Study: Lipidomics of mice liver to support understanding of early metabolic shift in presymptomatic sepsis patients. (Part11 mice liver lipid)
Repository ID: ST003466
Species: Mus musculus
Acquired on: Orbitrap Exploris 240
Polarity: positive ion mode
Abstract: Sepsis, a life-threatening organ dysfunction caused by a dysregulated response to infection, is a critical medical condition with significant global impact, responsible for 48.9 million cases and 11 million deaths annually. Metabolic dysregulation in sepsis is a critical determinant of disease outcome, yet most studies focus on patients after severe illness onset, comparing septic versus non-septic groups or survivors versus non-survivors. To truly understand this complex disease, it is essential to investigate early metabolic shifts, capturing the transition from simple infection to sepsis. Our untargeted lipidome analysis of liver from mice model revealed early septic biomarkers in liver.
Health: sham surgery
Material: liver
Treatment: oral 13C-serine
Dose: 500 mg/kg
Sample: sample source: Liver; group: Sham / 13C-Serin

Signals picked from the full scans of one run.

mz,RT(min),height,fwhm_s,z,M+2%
241.215,0.54,6.5e5,3,-,-
1012.812,0.54,5.6e5,4,-,-
1012.561,0.54,4.7e5,5,2,-
291.163,0.54,2.8e5,3,-,-
276.158,0.54,1.9e5,3,-,-
221.170,0.55,1.4e6,3,2,-
362.759,0.55,9.8e5,2,-,-
441.332,0.55,7.6e5,3,1,-
469.364,0.55,5.2e5,3,1,-
265.196,0.55,4.4e5,3,-,-
241.204,0.55,3.2e5,3,-,-
529.385,0.55,2.8e5,3,-,-
1013.313,0.55,2.5e5,4,-,-
1012.311,0.55,2.4e5,2,-,-
810.452,0.55,1.5e5,3,-,-
810.651,0.55,1.4e5,2,-,-
768.537,0.56,9.7e5,3,1,-
307.044,0.56,8.1e5,2,-,-
256.850,0.56,7.4e5,3,-,-
564.359,0.56,6.5e5,3,-,-
652.411,0.56,3.3e5,3,1,-
315.204,0.56,2.9e5,3,-,-
388.254,0.57,1.5e6,3,-,-
432.280,0.57,1.1e6,3,-,-
327.201,0.57,1.0e6,3,-,-
476.307,0.57,1.0e6,3,-,-
520.333,0.57,8.2e5,3,-,-
585.375,0.57,7.6e5,3,-,-
246.206,0.57,6.8e5,3,-,-
608.385,0.57,6.0e5,3,-,-
265.112,0.57,5.5e5,3,-,-
629.400,0.57,5.0e5,3,-,-
293.191,0.57,3.7e5,3,-,-
696.438,0.57,2.1e5,4,-,-
239.149,0.58,1.3e6,3,-,-
434.780,0.59,8.2e5,2,-,-
254.094,0.59,6.0e5,5,-,-
574.286,0.62,1.4e6,3,-,-
416.228,0.62,1.2e6,3,-,-
419.775,0.62,1.2e6,2,-,-
240.113,0.62,1.1e6,4,-,-
383.264,0.62,1.0e6,3,-,-
227.450,0.62,8.9e5,3,-,-
292.202,0.62,6.4e5,4,-,-
217.106,0.62,5.1e5,5,-,-
398.770,0.63,1.3e6,4,-,-
414.337,0.63,1.1e6,3,-,-
241.093,0.63,1.1e6,3,-,-
743.433,0.63,7.4e5,5,-,-
236.024,0.64,8.2e5,2,-,-
444.383,0.64,6.5e5,3,-,-
221.074,0.65,1.2e6,3,-,-
384.296,0.66,1.2e6,3,-,-
292.263,0.66,1.1e6,3,-,-
219.174,0.66,9.3e5,3,-,-
402.249,0.66,7.2e5,3,-,-
446.399,0.66,4.5e5,4,-,-
698.389,0.66,4.2e5,3,-,-
442.337,0.67,1.2e6,3,1,-
423.178,0.67,6.0e5,3,-,-
389.588,0.67,5.6e5,4,-,-
407.204,0.67,4.8e5,3,-,-
491.796,0.67,3.4e5,2,-,-
458.312,0.67,3.3e5,2,-,-
429.190,0.67,2.5e5,4,-,-
442.318,0.67,2.2e5,3,-,-
414.285,0.68,1.0e6,3,1,-
667.950,0.68,6.0e5,7,-,-
391.209,0.68,4.1e5,3,-,-
407.184,0.68,3.4e5,3,-,-
252.079,0.68,2.2e5,3,-,-
291.195,0.68,2.1e5,3,-,-
351.216,0.68,1.5e5,3,-,-
228.196,0.69,1.3e6,4,-,-
348.202,0.69,9.6e5,3,-,-
250.178,0.69,5.6e5,3,-,-
445.636,0.69,5.5e5,4,3,-
377.192,0.69,4.9e5,3,-,-
257.175,0.69,4.6e5,3,-,-
302.233,0.69,4.2e5,3,-,-
330.264,0.69,4.0e5,3,-,-
428.264,0.69,3.8e5,3,1,-
405.188,0.69,2.7e5,4,-,-
266.152,0.69,2.6e5,3,-,-
444.296,0.69,2.0e5,3,-,-
219.712,0.69,1.8e5,3,-,-
571.284,0.70,1.4e6,4,-,-
304.175,0.70,1.4e6,3,-,-
263.085,0.70,1.3e6,3,-,-
287.149,0.70,8.1e5,3,-,-
332.207,0.70,6.6e5,2,1,-
540.359,0.70,5.2e5,3,-,-
386.254,0.70,3.0e5,3,-,-
308.028,0.71,9.3e5,3,-,-
249.106,0.71,6.7e5,2,-,-
463.364,0.73,9.5e5,3,-,-
219.095,0.74,1.5e6,3,-,-
486.266,0.74,1.4e6,4,-,-
227.449,0.74,1.1e6,3,-,-
500.301,0.74,8.5e5,3,-,-
